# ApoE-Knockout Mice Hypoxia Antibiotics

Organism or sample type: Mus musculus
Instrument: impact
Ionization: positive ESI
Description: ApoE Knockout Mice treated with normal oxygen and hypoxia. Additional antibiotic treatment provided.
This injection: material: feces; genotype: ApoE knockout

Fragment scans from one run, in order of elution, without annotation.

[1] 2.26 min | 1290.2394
1035.5723   2
1034.5961   4
1033.5944   14
1033.4482   1
1032.5934   27
1031.5863   36
1015.5831   2
1013.5780   7
539.2898   1
538.2820   3
518.3006   3
517.2996   11
516.2977   33
500.2829   5
500.2348   2
499.2918   19
498.2865   64
482.2779   9
481.2789   24
480.2771   69
478.2568   2
465.2685   3
464.2669   13
463.2696   30
462.2668   100
338.2533   5
337.2521   11
319.2378   2

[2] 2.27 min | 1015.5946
517.3011   3
516.2971   10
500.2890   2
499.2919   8
499.2323   2
498.2854   28
496.2686   2
482.2831   4
481.2789   14
480.2772   40
478.2624   3
476.2480   1
466.1989   1
465.2704   3
464.2678   10
463.2681   32
462.2664   100
366.1725   2
355.2585   2
338.2547   5
337.2523   18
319.2391   3
241.1577   1
227.1747   1
227.1412   2
208.0639   2
127.0253   2
126.0199   3

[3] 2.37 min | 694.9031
543.2927   7
542.2883   6
486.2690   11
485.2781   7
458.2760   6
429.2485   7
389.2201   11
339.1993   6
316.1657   6
303.1714   10
302.1670   21
276.1333   11
261.1572   6
248.1372   13
230.1313   5
226.1197   6
216.1433   29
215.1385   100
195.1115   6
186.0900   7
185.0909   22
171.1112   7
169.1292   7
169.0950   9
160.0394   5
157.0946   11
155.0793   7
120.0807   7

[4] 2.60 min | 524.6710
411.2894   5
393.2749   5
334.0950   7
333.0888   35
287.0833   6
259.0713   26
251.1185   5
241.0599   6
218.0264   5
217.0625   8
215.1776   4
213.0648   12
208.1075   7
201.0652   28
200.0382   5
197.0803   22
191.0804   10
185.0701   5
173.0707   19
165.0902   13
163.0856   8
162.0394   9
161.0462   10
160.0423   100
146.0611   7
142.0286   4
114.0367   37
106.0646   40

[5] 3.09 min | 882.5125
504.1780   2
490.2909   4
471.3010   3
470.3156   7
469.3095   25
468.3069   100
451.2952   3
450.2945   9
438.1965   3
437.1946   9
373.2011   3
370.2950   6
340.1630   2
318.2950   3
300.2957   4
285.2370   5
281.1400   3
258.1073   7
189.0641   3
186.0750   3
185.0728   4
184.0725   71
159.0272   2
135.0797   3
119.0866   4
106.1146   3
104.1063   22
91.0399   3

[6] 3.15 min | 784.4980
782.5682   3
782.3508   1
606.3062   2
524.8102   1
496.3430   2
469.2571   1
468.2643   2
442.2198   2
438.2100   1
437.1889   2
372.3702   2
372.2984   4
371.2967   20
370.2949   85
349.0842   1
346.9878   1
312.2236   2
311.2213   5
311.1619   1
256.1691   1
209.1896   4
186.0785   2
185.0775   7
184.0736   100
125.0013   3
104.1081   2
101.0942   1
85.0284   2

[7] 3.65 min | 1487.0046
1487.0059   1
994.6817   2
993.6780   9
992.6757   25
991.6706   44
600.4429   2
599.4380   3
511.3549   1
510.3533   2
498.3441   6
497.3440   31
496.3404   100
479.3304   1
478.3283   4
184.0737   13
104.1059   10

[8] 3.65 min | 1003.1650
1003.1668   2
993.6762   4
992.6752   9
991.6657   14
599.4373   3
520.3250   4
519.3218   20
518.3203   80
511.3583   3
510.3515   4
509.3448   2
508.3409   4
499.3493   2
498.3437   7
497.3428   36
496.3394   100
479.3308   2
478.3278   6
461.2535   3
460.2490   12
459.2477   32
313.2746   3
258.1087   2
185.0763   2
184.0736   35
105.1092   3
104.1061   49
86.0937   2

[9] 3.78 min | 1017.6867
1017.6859   26
625.4588   2
599.4337   2
544.3397   2
536.3698   3
525.3645   1
524.3602   8
523.3584   30
522.3541   100
519.3221   4
518.3223   5
510.3529   3
505.3434   1
504.3398   5
498.3470   4
497.3416   28
496.3389   99
485.2497   2
478.3254   5
460.2548   2
459.2483   4
339.2896   1
258.1099   4
185.0746   4
184.0730   71
125.0004   2
105.1099   3
104.1062   31

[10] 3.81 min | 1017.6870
1017.6865   19
626.4523   2
599.4370   3
545.3409   2
544.3366   8
524.3618   5
524.3162   2
523.3571   29
522.3536   100
518.3227   2
510.3521   2
504.3444   7
498.3489   6
498.3079   2
497.3390   30
497.2379   2
496.4718   2
496.3387   96
485.2654   2
479.3360   3
478.3309   6
445.2704   2
339.2848   2
258.1091   2
185.0768   5
184.0739   68
105.1096   2
104.1061   36

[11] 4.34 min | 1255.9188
1255.9192   10
1252.8982   3
1125.6929   2
806.5561   2
754.5318   2
750.6096   2
734.5676   3
733.5526   11
732.5519   25
732.4773   5
729.5194   4
728.5197   4
669.4509   3
547.3586   6
546.3546   13
538.3863   2
526.3696   4
525.3699   8
524.3683   30
524.3081   2
524.2930   2
524.2218   2
488.2860   3
487.2263   2
186.0742   5
185.0757   5
184.0731   100
104.1059   9

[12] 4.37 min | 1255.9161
1255.9097   10
1252.8771   4
1070.7258   2
804.5439   4
734.5592   4
733.5551   11
732.5511   29
729.5291   6
728.5165   3
670.4366   2
547.3561   4
546.3516   11
526.3694   3
525.3770   17
524.3713   35
523.4733   2
506.3507   2
496.3376   2
487.2755   4
247.8646   2
198.0873   4
186.0860   3
185.0761   17
184.0730   100
146.9809   3
104.1067   13
87.0953   2
86.0971   2

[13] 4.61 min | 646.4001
646.3983   6
628.3840   2
627.3882   2
472.3675   1
471.3686   7
470.3674   41
469.3640   100
469.2546   1
469.1588   1
468.3550   4
305.2806   1
217.0310   1
199.0207   14
187.0732   2
184.0708   1
181.0075   2
167.0985   2
166.0957   1
165.0872   2
163.0011   1

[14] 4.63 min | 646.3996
646.3975   7
628.3958   2
627.3781   3
512.3700   1
511.3817   1
472.3647   2
471.3717   7
470.3672   38
469.3643   100
469.1934   1
468.3579   3
451.3655   1
319.2014   1
240.0504   1
217.0298   1
200.0228   2
199.0200   15
187.0772   1
184.0763   2
182.0065   2
181.0120   2
166.0935   3
165.0890   3
162.9987   3
130.0607   1

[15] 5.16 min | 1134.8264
808.5807   11
805.5515   7
804.5555   10
783.5602   7
782.5648   13
756.5488   21
755.5362   53
754.6507   7
754.5345   100
745.4738   9
734.4935   7
732.5545   7
729.5150   11
728.5173   13
723.5124   7
721.4792   7
696.4759   9
696.4305   9
695.4704   46
647.4597   7
571.4720   21
549.4974   7
516.3140   6
366.1295   7
198.1002   6
185.0760   7
184.0728   67
146.9816   33

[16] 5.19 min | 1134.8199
828.5516   12
804.5502   13
785.5808   10
782.5628   15
780.5576   19
756.5435   18
755.5382   47
754.5375   100
754.4645   9
754.3887   9
746.4726   10
733.5490   9
732.5605   22
728.5121   15
697.4636   16
696.4602   15
695.4589   29
622.4960   12
599.4874   9
572.4672   9
571.4659   22
549.4763   10
340.1703   12
184.0727   66
164.9920   10
146.9805   30
137.0587   11
86.0946   18

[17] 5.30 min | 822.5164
820.5855   7
805.5480   5
764.5310   6
756.5375   5
755.5380   12
754.5301   29
697.4427   6
696.4512   5
695.4518   17
641.5372   7
639.4178   6
571.4564   15
571.4152   6
550.4933   6
549.4832   9
523.4787   5
495.3368   8
354.1351   6
263.0480   5
247.2379   6
184.0712   100
151.1269   6
146.9811   19
137.1240   5
127.1454   6
124.9966   5
86.0945   8
80.8785   7

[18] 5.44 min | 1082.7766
790.4444   3
757.5427   3
756.5393   12
756.4532   4
755.5361   58
754.5367   100
728.5136   5
697.4783   5
696.4652   12
695.4619   33
695.3509   5
664.7715   4
643.3719   4
573.4740   9
572.5546   3
572.4751   10
571.4659   28
571.3668   4
570.9308   4
550.4916   5
549.4911   7
495.2971   4
381.0358   3
184.0744   12
164.9901   4
146.9814   29
86.9782   4
86.0959   5

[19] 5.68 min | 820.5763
818.5571   4
764.5477   4
763.5239   4
755.5358   7
754.5272   10
696.4586   3
695.4734   6
640.5950   3
639.4796   3
638.5993   3
637.5159   3
637.4789   3
633.5093   3
621.4604   3
572.4847   3
571.4665   12
549.4842   9
501.3158   4
492.3466   4
367.2887   4
186.0771   4
185.0771   10
184.0723   100
181.0353   4
162.9528   4
162.1309   4
146.9819   9
124.9959   4

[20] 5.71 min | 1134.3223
804.5492   9
783.5847   8
782.5633   14
781.5393   18
780.5448   32
780.4868   10
756.5422   11
755.5393   27
754.5312   74
754.4642   16
733.3174   10
728.5005   11
721.4822   11
696.4531   12
695.4589   14
613.4522   8
597.4766   10
572.4742   8
571.4664   22
549.5178   15
549.4836   9
504.3524   8
198.0853   15
185.0770   10
184.0721   100
184.0430   9
146.9805   25
86.0798   9

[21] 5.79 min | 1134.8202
804.5512   10
784.5670   8
783.5450   10
782.5659   8
781.5464   13
780.5438   22
760.5715   6
760.4612   6
758.5701   12
756.5496   7
755.5389   15
754.5337   51
753.3663   6
732.5530   14
723.4866   8
722.4722   10
721.4752   10
696.4620   17
695.4521   17
598.4780   5
597.4880   15
572.4829   10
198.0963   6
185.0705   10
184.0727   100
147.9833   8
146.9803   38
73.8769   6

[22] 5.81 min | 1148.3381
808.5737   8
806.5587   9
804.5506   19
783.5414   14
782.5652   31
781.5534   28
780.5537   36
758.5743   15
756.5555   9
755.5349   29
754.5392   31
745.4655   8
733.5685   9
724.5031   9
723.4758   10
722.4742   11
721.4810   18
695.4629   18
600.5004   13
599.5074   10
597.4835   11
575.5015   11
571.4697   12
571.4222   8
198.0886   14
185.0739   19
184.0719   100
146.9811   34

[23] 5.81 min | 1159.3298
805.5443   10
804.5533   22
783.5600   11
782.5662   28
781.5580   18
780.5475   34
759.5673   10
756.5347   8
755.5308   39
755.4692   10
754.5303   34
751.5322   11
746.4721   9
745.4758   17
722.4866   13
721.4761   21
696.4705   10
695.4713   25
621.4816   15
598.4880   8
597.4857   15
571.4746   8
549.4918   12
493.1495   8
198.0900   14
184.0737   100
164.9889   14
146.9805   15

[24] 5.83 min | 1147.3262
810.6066   8
804.5533   12
783.5735   16
782.5582   31
781.5532   16
780.5508   54
758.5745   21
756.5536   7
756.5168   10
755.5363   16
754.5345   40
746.4926   7
723.5005   11
722.4880   10
721.4824   20
697.4481   10
696.4616   14
695.4639   8
695.4072   7
599.4950   8
598.4791   10
597.4824   12
185.0796   8
184.0719   100
164.9913   11
147.9841   9
146.9824   35
86.0946   11

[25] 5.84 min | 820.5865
820.5790   9
816.5980   2
771.4734   3
770.2404   4
756.5350   3
754.5329   11
754.4442   5
697.3375   3
696.4587   4
695.4653   9
645.5261   3
637.4822   4
571.4697   3
549.4899   2
523.5370   3
476.3321   3
306.9507   3
273.9855   4
193.0856   3
186.0819   3
185.0778   8
184.0724   100
164.9885   3
146.9810   16
125.0000   4
124.9343   3
109.1016   4
87.0990   4

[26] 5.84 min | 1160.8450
830.5779   9
807.5669   9
805.5630   18
804.5361   24
783.5684   10
782.5730   27
781.5561   40
780.5468   47
759.5686   10
758.5580   9
755.5391   20
754.5364   20
746.4834   8
733.5591   9
732.5538   9
724.5055   8
723.5131   11
722.4767   25
721.4794   29
696.4740   9
599.5031   16
597.4819   13
571.4806   10
549.4703   10
185.0719   9
184.0729   100
164.9927   18
146.9802   33

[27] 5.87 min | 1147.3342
805.5650   6
804.5528   9
782.5605   10
781.5496   29
780.5527   40
760.5651   6
759.5657   12
758.5704   14
755.5456   14
755.5255   10
755.4601   6
754.5360   31
733.5604   6
733.5233   8
732.5484   8
723.4898   8
722.4747   15
721.4761   30
696.4597   7
695.4639   11
597.4886   13
597.4526   6
571.4664   10
550.4825   7
198.0854   9
184.0730   100
146.9832   50
85.0850   6

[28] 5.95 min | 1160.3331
805.5595   13
804.5425   13
783.5527   13
782.5581   40
781.5537   59
780.5482   95
758.5663   21
755.5371   9
754.5364   21
750.5273   7
745.4815   9
724.5008   8
723.4754   7
722.4778   19
721.4785   32
695.4641   14
621.4862   14
599.5057   17
598.4910   9
597.4845   19
576.5024   9
575.5014   11
571.4781   12
441.2312   10
185.0785   11
184.0724   100
146.9817   48
86.0948   13

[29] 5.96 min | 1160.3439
830.5659   10
805.5510   12
804.5434   14
784.5784   7
783.5640   13
782.5632   26
781.5524   42
781.4710   13
780.5541   73
759.5722   12
758.5683   16
755.5326   9
754.5374   17
745.4716   8
723.4822   15
722.4780   11
722.4171   9
721.4705   26
695.4557   11
621.4919   9
600.4944   6
599.4955   9
598.4907   13
597.4850   27
575.4929   8
184.0729   100
164.9944   8
146.9815   54

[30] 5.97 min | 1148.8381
804.5431   6
785.6199   3
783.5593   8
782.5640   16
781.5592   27
781.4595   4
780.5486   33
760.5807   4
759.5662   7
758.5682   10
755.5415   14
754.5330   15
723.4901   8
722.4742   7
721.4771   17
721.3903   5
695.4603   9
600.5051   4
598.4854   5
597.4890   12
575.5037   5
571.4717   5
185.0744   6
184.0724   100
164.9888   5
146.9817   26
104.1071   4
86.0967   5

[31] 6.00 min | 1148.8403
808.5834   4
804.5453   5
783.5648   4
782.5657   12
781.5482   20
780.5505   35
760.5844   6
759.5719   11
758.5671   16
756.5376   4
755.5319   6
754.5329   12
723.4916   4
722.4753   5
721.4766   10
695.4680   5
599.5048   3
598.4833   5
597.4808   11
575.5066   5
571.4685   4
549.4943   3
186.0805   4
185.0765   5
184.0724   100
164.9916   4
146.9812   22
86.0961   6

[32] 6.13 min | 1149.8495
808.5854   3
783.5679   4
783.5127   3
782.5623   10
781.5535   20
780.5518   33
760.5783   6
759.5696   13
758.5681   15
755.5314   3
754.5336   7
722.4850   10
721.4750   21
696.4699   3
695.4606   5
599.5097   3
599.4728   3
598.4832   4
597.4830   9
575.5110   3
571.4691   3
198.0901   3
198.0537   3
185.0767   14
184.0725   100
164.9893   3
146.9805   21
104.1080   5

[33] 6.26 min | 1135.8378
784.5995   5
782.5674   12
781.5535   17
780.5464   24
780.4433   6
760.5767   4
759.5703   10
758.5688   11
755.5389   9
754.5310   17
733.5379   5
732.5457   7
728.5206   5
722.4821   15
721.4719   11
695.4587   6
597.4958   7
597.4135   4
575.4924   6
571.4684   4
198.9685   4
185.0720   10
184.0727   100
164.9910   7
146.9821   21
124.9989   4
124.1077   4
86.0958   7

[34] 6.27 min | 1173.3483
828.5463   11
812.5777   14
809.6400   14
808.5725   14
807.5794   10
806.5611   22
804.5549   16
804.5074   12
783.5791   21
782.5648   23
781.5488   43
780.5522   100
780.4437   13
759.5563   12
758.5711   14
749.5143   11
745.4797   22
722.4727   13
721.4830   13
628.5778   10
621.4929   20
597.4825   31
575.4968   22
185.0747   14
184.0717   73
169.0883   12
146.9833   29
97.1000   10

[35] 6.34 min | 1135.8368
783.5778   4
782.5594   7
781.5638   13
780.5533   23
759.5707   6
758.5622   10
756.5510   5
755.5216   4
754.5338   16
743.9740   4
734.5466   5
733.5663   7
732.5492   13
728.5129   5
722.4814   9
721.4814   10
695.4610   7
597.4833   17
576.5009   5
572.4707   4
571.4788   8
549.4751   6
336.7413   4
198.0875   5
185.0751   5
184.0732   100
146.9831   22
86.0941   4

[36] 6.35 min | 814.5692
814.5659   5
812.6075   3
811.5936   4
782.5710   2
756.5016   6
755.5024   7
753.4723   3
632.5117   3
631.5124   4
629.5281   3
629.4818   2
628.5278   2
627.5444   3
609.4930   2
605.5457   2
597.4783   2
208.0041   3
186.0797   6
185.0749   13
184.0731   100
184.0082   2
177.1128   2
149.0800   2
146.9809   12
127.1387   2
125.0016   4
86.0928   2
48.0381   2

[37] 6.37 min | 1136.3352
783.5623   6
782.5630   7
781.5593   17
780.5527   25
760.5730   6
759.5817   6
758.5656   19
756.5469   4
755.5408   7
754.5297   12
732.5604   11
731.4906   5
728.5164   5
726.3508   4
722.4882   5
721.4841   14
695.4645   7
693.9712   4
597.4886   6
571.4652   5
571.3878   4
549.4877   5
198.0870   4
185.0768   10
184.0734   100
165.9978   4
151.1515   4
146.9811   8

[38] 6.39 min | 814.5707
814.5727   8
812.6234   5
811.5947   3
782.5477   2
756.5025   6
755.5000   10
753.5149   2
753.4539   2
654.6359   2
634.4999   2
631.5016   4
629.5566   2
629.4839   4
627.5363   4
606.5469   2
524.3803   2
401.2431   2
281.2800   3
264.2681   3
225.2552   2
185.0772   11
184.0724   100
164.9897   3
146.9813   16
106.1146   2
98.9870   2
86.0903   4
64.0692   2

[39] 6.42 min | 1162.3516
808.5953   5
808.5578   5
807.5689   5
806.5696   9
805.5571   5
804.5355   7
784.5768   4
783.5694   9
782.5663   26
781.5528   46
780.5498   73
760.5789   8
759.5652   6
758.5652   6
747.4908   5
723.4828   7
722.4774   13
721.4742   25
622.4927   6
599.4934   7
598.4788   8
597.4882   25
576.5062   6
575.5029   6
184.0724   100
146.9821   18
124.9995   5
86.0946   8

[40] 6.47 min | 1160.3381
807.5692   9
806.5735   6
805.5532   4
804.5436   7
783.5599   14
782.5620   17
781.5519   34
780.5488   61
759.5622   7
758.5704   11
755.5032   4
754.5347   6
745.4825   6
723.4946   13
722.4813   11
721.4724   32
622.4891   4
599.4802   4
598.4874   10
597.4856   12
575.5079   8
198.0879   12
186.0786   4
185.0743   9
184.0724   100
164.9938   5
146.9808   27
86.0935   7

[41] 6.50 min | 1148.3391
804.5783   2
783.5660   3
782.5618   9
781.5535   14
780.5526   31
780.4503   3
772.5681   2
761.5821   3
760.5769   3
759.5746   13
758.5659   21
755.5424   3
754.5278   3
723.4802   2
722.4839   5
721.4745   10
695.4580   4
598.4877   3
597.4852   8
575.5052   4
571.4674   3
550.4684   2
496.3389   3
198.0848   4
185.0764   12
184.0730   100
164.9915   2
146.9822   10

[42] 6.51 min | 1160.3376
804.5555   7
788.5731   3
784.5930   3
783.5633   9
782.5609   16
781.5533   31
780.5481   67
780.3659   4
760.5720   4
759.5817   14
758.5687   17
754.5332   5
746.4712   4
723.4857   4
723.3973   3
722.4753   15
721.4766   26
621.4842   4
599.5004   6
598.4869   7
597.4857   23
577.5172   3
575.4981   7
198.0840   3
185.0773   5
184.0724   100
146.9819   31
86.0940   6

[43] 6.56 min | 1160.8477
806.5637   7
806.5068   5
805.5461   5
804.5497   10
784.5746   7
783.5733   9
782.5638   24
782.4309   6
781.5505   40
780.5472   63
759.5789   7
759.5175   5
758.5734   10
748.4900   10
745.4620   6
723.4852   9
722.4786   10
721.4778   23
622.5134   6
599.4873   6
598.4799   6
597.4857   20
576.5029   5
575.5055   6
185.0777   8
184.0733   100
164.9891   10
146.9818   27

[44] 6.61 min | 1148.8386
809.5764   3
805.5493   4
804.5508   4
783.5615   5
782.5599   5
781.5512   14
781.4811   3
780.5496   35
761.5785   3
760.5770   6
759.5722   6
758.5685   16
756.5415   3
755.5339   3
754.5303   10
733.5517   2
723.4832   4
722.4700   5
721.4744   6
599.5042   2
598.4860   7
597.4888   3
575.5074   6
549.4856   2
185.0765   8
184.0720   100
146.9790   6
104.1026   3

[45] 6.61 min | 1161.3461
805.5509   7
804.5502   7
785.5722   6
784.5806   6
783.5663   8
782.5620   19
781.5492   21
780.5485   44
760.5656   8
759.5764   12
758.5723   14
755.5508   7
754.5312   6
722.4778   7
722.3860   5
721.4835   12
600.4855   4
599.4969   5
598.4880   12
597.4783   11
576.5012   6
526.3317   5
198.0838   8
198.0610   4
185.0715   6
184.0731   100
146.9817   29
126.1167   5

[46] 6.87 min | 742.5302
740.6373   4
732.5466   4
695.8978   5
683.4605   8
605.5498   5
604.5480   8
603.5288   19
601.5125   8
544.4984   4
538.4879   7
472.2600   4
307.2899   4
300.2854   4
210.1146   4
198.0995   4
185.0770   11
184.0721   100
177.1176   4
175.1265   4
164.0086   7
163.9643   5
146.9787   9
139.1486   3
139.1133   4
125.0051   5
123.1238   4
86.0965   5
85.0869   4

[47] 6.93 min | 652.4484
650.5596   8
649.3615   6
637.4465   4
636.4241   8
633.6470   4
596.5252   6
577.7077   6
437.3153   5
436.3030   19
435.3001   75
435.2340   4
433.2984   6
379.2422   5
300.2885   6
283.2760   5
282.2843   5
264.2729   8
238.2595   5
236.2351   6
220.1589   5
219.1550   31
218.1538   100
218.1056   5
195.1250   5
188.1098   5
184.0731   4
178.1234   8
115.0718   6

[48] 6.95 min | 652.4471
650.5513   9
650.4860   6
648.7825   6
638.6080   9
634.6530   6
620.5967   8
505.3275   5
500.3085   5
492.8181   6
438.2995   4
437.3065   7
436.3011   27
435.2963   88
318.2908   5
284.2931   10
282.2730   9
265.2423   6
264.2663   23
254.2503   5
242.1573   9
219.1604   24
218.1532   100
218.1044   5
218.0392   7
184.0702   9
178.1181   11
176.1048   6

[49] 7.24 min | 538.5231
519.7318   19
498.2357   6
497.2791   16
441.2133   9
363.1561   6
317.1700   6
309.3246   6
308.1139   5
307.1116   8
300.2905   17
299.3067   18
284.2879   10
283.2889   9
283.2447   5
282.2787   100
282.1544   6
281.2923   10
270.2756   9
266.2712   5
265.2721   18
264.2672   84
256.2659   12
254.2406   8
252.2684   10
240.2679   7
236.2352   16
220.2091   8
123.1137   6

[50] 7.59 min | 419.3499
419.3511   13
226.9559   4
211.0912   5
167.0709   3
158.9618   4
155.0626   3
154.0601   5
153.0544   100
153.0227   6
141.0317   4
125.0567   11
121.1067   5
99.0424   5
